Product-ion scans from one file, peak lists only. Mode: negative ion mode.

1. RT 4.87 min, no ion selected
msms <- data.frame(mz = c(440.4000, 627.8000, 680.6667, 681.8000, 721.4000, 805.6000, 882.0000),
  intensity = c(25.0, 50.0, 100.0, 25.0, 50.0, 25.0, 25.0))

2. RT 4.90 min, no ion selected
msms <- data.frame(mz = c(732.6000, 784.6000, 830.0000, 830.8000, 843.6000, 846.0000, 856.6000, 859.0000, 866.4000, 990.0000),
  intensity = c(66.7, 66.7, 66.7, 66.7, 66.7, 66.7, 66.7, 66.7, 66.7, 100.0))

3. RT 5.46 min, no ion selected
msms <- data.frame(mz = c(405.8000, 419.0000, 426.4000, 460.2000, 522.8000, 538.4000, 775.6000, 778.6000, 807.6000, 823.8000),
  intensity = c(100.0, 23.8, 4.8, 33.3, 4.8, 19.0, 4.8, 9.5, 57.1, 14.3))

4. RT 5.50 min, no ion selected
msms <- data.frame(mz = c(542.6000, 696.2000, 777.0000, 778.6000, 781.8000, 783.6000, 786.8000, 793.0000, 793.8000, 799.0000),
  intensity = c(50.0, 50.0, 50.0, 50.0, 50.0, 50.0, 50.0, 100.0, 50.0, 75.0))

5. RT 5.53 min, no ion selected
msms <- data.frame(mz = c(477.0000, 544.2000, 590.8000, 593.8000, 601.2000, 739.6000, 777.4000, 784.0000, 790.4000, 850.4000),
  intensity = c(33.3, 33.3, 33.3, 33.3, 33.3, 33.3, 66.7, 66.7, 66.7, 100.0))

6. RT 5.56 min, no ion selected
msms <- data.frame(mz = c(540.2000, 545.2000, 546.8000, 557.4000, 568.6000, 614.2000, 616.4000, 618.8000, 724.4000, 748.6000),
  intensity = c(33.3, 100.0, 33.3, 66.7, 66.7, 33.3, 33.3, 33.3, 66.7, 66.7))

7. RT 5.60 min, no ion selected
msms <- data.frame(mz = c(443.0000, 470.6000, 663.8000, 697.0000, 710.4000, 710.8000, 765.8000, 832.2000),
  intensity = c(50.0, 50.0, 50.0, 50.0, 100.0, 50.0, 50.0, 50.0))

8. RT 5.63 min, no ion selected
msms <- data.frame(mz = c(443.8000, 635.2000, 641.2000, 644.0000, 664.8000, 694.6000, 746.6000, 824.8000, 825.0000, 828.0000),
  intensity = c(50.0, 100.0, 50.0, 50.0, 50.0, 50.0, 50.0, 50.0, 50.0, 50.0))

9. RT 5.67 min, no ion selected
msms <- data.frame(mz = c(609.2000, 738.4000, 742.6000, 745.0000, 749.4000, 749.6000, 750.6000, 760.6000, 765.8000, 767.0000),
  intensity = c(33.3, 33.3, 33.3, 33.3, 33.3, 33.3, 33.3, 33.3, 100.0, 33.3))

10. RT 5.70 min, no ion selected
msms <- data.frame(mz = c(409.6000, 420.6000, 498.4000, 546.6000, 596.6000, 613.4000, 625.6000, 658.8000, 681.4000, 839.8000),
  intensity = c(50.0, 50.0, 50.0, 50.0, 100.0, 50.0, 50.0, 50.0, 50.0, 100.0))

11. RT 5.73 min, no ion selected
msms <- data.frame(mz = c(467.4000, 543.6000, 545.8000, 557.4000, 596.6000, 605.0000, 643.8000, 672.2000, 685.6000, 786.2000),
  intensity = c(50.0, 100.0, 100.0, 100.0, 50.0, 50.0, 50.0, 50.0, 50.0, 100.0))

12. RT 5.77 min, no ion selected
msms <- data.frame(mz = c(469.0000, 502.2000, 570.0000, 591.0000, 619.6000, 620.6000, 720.8000, 848.2000),
  intensity = c(33.3, 33.3, 33.3, 33.3, 33.3, 66.7, 100.0, 33.3))

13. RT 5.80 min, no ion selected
msms <- data.frame(mz = c(404.0000, 541.8000, 560.4000, 711.6000, 795.6000, 845.8000, 846.2000),
  intensity = c(33.3, 100.0, 66.7, 33.3, 33.3, 33.3, 33.3))

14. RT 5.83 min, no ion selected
msms <- data.frame(mz = c(445.4000, 475.2000, 483.6000, 505.0000, 522.6000, 646.8000, 694.8000, 707.2000, 802.8000, 807.6000),
  intensity = c(100.0, 100.0, 66.7, 100.0, 66.7, 66.7, 66.7, 66.7, 66.7, 66.7))

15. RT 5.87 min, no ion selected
msms <- data.frame(mz = c(446.8000, 536.6000, 552.6000, 555.6000, 567.0000, 609.2000, 721.6000, 744.4000, 746.2000, 835.8000),
  intensity = c(100.0, 100.0, 100.0, 100.0, 100.0, 100.0, 100.0, 100.0, 100.0, 100.0))

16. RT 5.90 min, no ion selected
msms <- data.frame(mz = c(586.0000, 726.4000, 740.4000, 742.8000, 766.0000, 768.8000, 782.2000, 790.4000, 792.3000, 814.8000),
  intensity = c(66.7, 66.7, 66.7, 66.7, 100.0, 66.7, 66.7, 66.7, 66.7, 66.7))

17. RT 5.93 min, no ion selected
msms <- data.frame(mz = c(584.0000, 596.4000, 596.6000, 624.8000, 632.6000, 635.0000, 706.8000, 707.0000, 707.2000, 708.8000),
  intensity = c(42.8, 100.0, 57.1, 28.6, 42.8, 28.6, 28.6, 42.8, 28.6, 28.6))

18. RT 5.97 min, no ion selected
msms <- data.frame(mz = c(461.0000, 591.2000, 597.6000, 598.6000, 599.2000, 697.2000, 727.8000, 747.6000, 779.8000, 888.4000),
  intensity = c(33.3, 33.3, 33.3, 33.3, 33.3, 33.3, 66.7, 100.0, 66.7, 66.7))

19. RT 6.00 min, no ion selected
msms <- data.frame(mz = c(697.4000, 704.6000, 754.7250, 756.2000, 778.4000, 778.6750, 779.0000, 779.8000, 780.6000, 790.7333),
  intensity = c(60.0, 80.0, 100.0, 80.0, 80.0, 100.0, 80.0, 100.0, 100.0, 80.0))

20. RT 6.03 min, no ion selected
msms <- data.frame(mz = c(430.4000, 726.4000, 764.8000, 772.4000, 778.6750, 779.0000, 780.7000, 782.6000, 804.6000, 805.0000),
  intensity = c(30.0, 30.0, 40.0, 60.0, 100.0, 70.0, 40.0, 40.0, 40.0, 40.0))

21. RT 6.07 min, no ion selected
msms <- data.frame(mz = c(419.0000, 593.4000, 597.2000, 612.0000, 662.6000, 674.8000, 699.8000, 764.4000, 789.8000, 793.2000),
  intensity = c(25.0, 25.0, 25.0, 25.0, 25.0, 25.0, 25.0, 25.0, 50.0, 100.0))

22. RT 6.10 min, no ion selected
msms <- data.frame(mz = c(716.2941, 716.7067, 766.4000, 766.6833, 790.4000, 790.6863, 791.0000, 791.3043, 792.7200, 816.7040),
  intensity = c(31.0, 27.6, 31.0, 48.3, 65.5, 100.0, 82.8, 41.4, 41.4, 44.8))

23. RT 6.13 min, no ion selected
msms <- data.frame(mz = c(721.7126, 768.4000, 768.6965, 769.0000, 792.7155, 793.0000, 794.6985, 795.0000, 818.7247, 819.0000),
  intensity = c(46.5, 32.6, 51.2, 32.6, 100.0, 70.9, 39.5, 36.0, 55.8, 48.8))

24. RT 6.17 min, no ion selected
msms <- data.frame(mz = c(482.2000, 656.6000, 706.2000, 733.4000, 770.4000, 781.6000, 797.0000, 798.8000, 820.8000, 821.0000),
  intensity = c(40.0, 40.0, 40.0, 40.0, 40.0, 60.0, 100.0, 60.0, 60.0, 60.0))

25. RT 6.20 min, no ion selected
msms <- data.frame(mz = c(428.2000, 428.8000, 670.2000, 725.0000, 749.0000, 764.4000, 766.8000, 767.0000, 767.7200, 868.6000),
  intensity = c(28.6, 28.6, 57.1, 42.8, 42.8, 42.8, 100.0, 42.8, 42.8, 42.8))

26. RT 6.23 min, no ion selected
msms <- data.frame(mz = c(563.4000, 564.4000, 598.3000, 624.6000, 690.6000, 692.8000, 694.6000, 710.0000, 772.8000, 780.4000),
  intensity = c(100.0, 100.0, 100.0, 100.0, 100.0, 100.0, 100.0, 100.0, 100.0, 100.0))

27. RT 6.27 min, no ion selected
msms <- data.frame(mz = c(564.0000, 624.6000, 694.6000, 707.2000, 732.8000, 762.6000, 794.8000, 825.6000),
  intensity = c(33.3, 100.0, 33.3, 33.3, 66.7, 33.3, 33.3, 33.3))

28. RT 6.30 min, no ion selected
msms <- data.frame(mz = c(662.2000, 715.0000, 730.6667, 734.0000, 758.0000, 766.6000, 780.8000, 804.8000, 805.6000, 806.0000),
  intensity = c(40.0, 40.0, 40.0, 80.0, 40.0, 40.0, 100.0, 80.0, 60.0, 60.0))

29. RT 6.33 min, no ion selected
msms <- data.frame(mz = c(482.8000, 494.0000, 750.6000, 774.6000, 790.8000, 807.0000, 808.4000, 808.8000, 820.8000, 830.7333),
  intensity = c(33.3, 66.7, 66.7, 66.7, 100.0, 66.7, 66.7, 66.7, 66.7, 66.7))

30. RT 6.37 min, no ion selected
msms <- data.frame(mz = c(404.0000, 407.8000, 484.6000, 582.2000, 804.8000, 808.6000, 811.6000, 818.8000, 833.0000, 834.8000),
  intensity = c(75.0, 50.0, 50.0, 50.0, 75.0, 75.0, 75.0, 75.0, 100.0, 100.0))

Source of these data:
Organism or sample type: Homo sapiens
Instrument: ABI Sciex 4000 QTrap
Study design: Myeloma MM.1S cells were treated with the FABP4 inhibitor BMS309403 or vehicle, in culture for 24 hours and as subcutaneous tumors in mice over 32 days. The study compares the lipid profiles of treated and vehicle control cells and tumors.
Run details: setting: in vitro culture; material: cultured cells; dose: 50 uM; strain: MM.1S; time: 24 hours; method: direct infusion, QTrap 4000, MPIS; treatment: vehicle (DMSO)
Dataset: MM.1S Myeloma tumor cells and tumors made by subcutaneously injecting 1M Luc+/GFP+ MM.1S cells treated with 50 μM BMS309403 and Vehicle (PBS with a matched concentration of 5% DMSO)
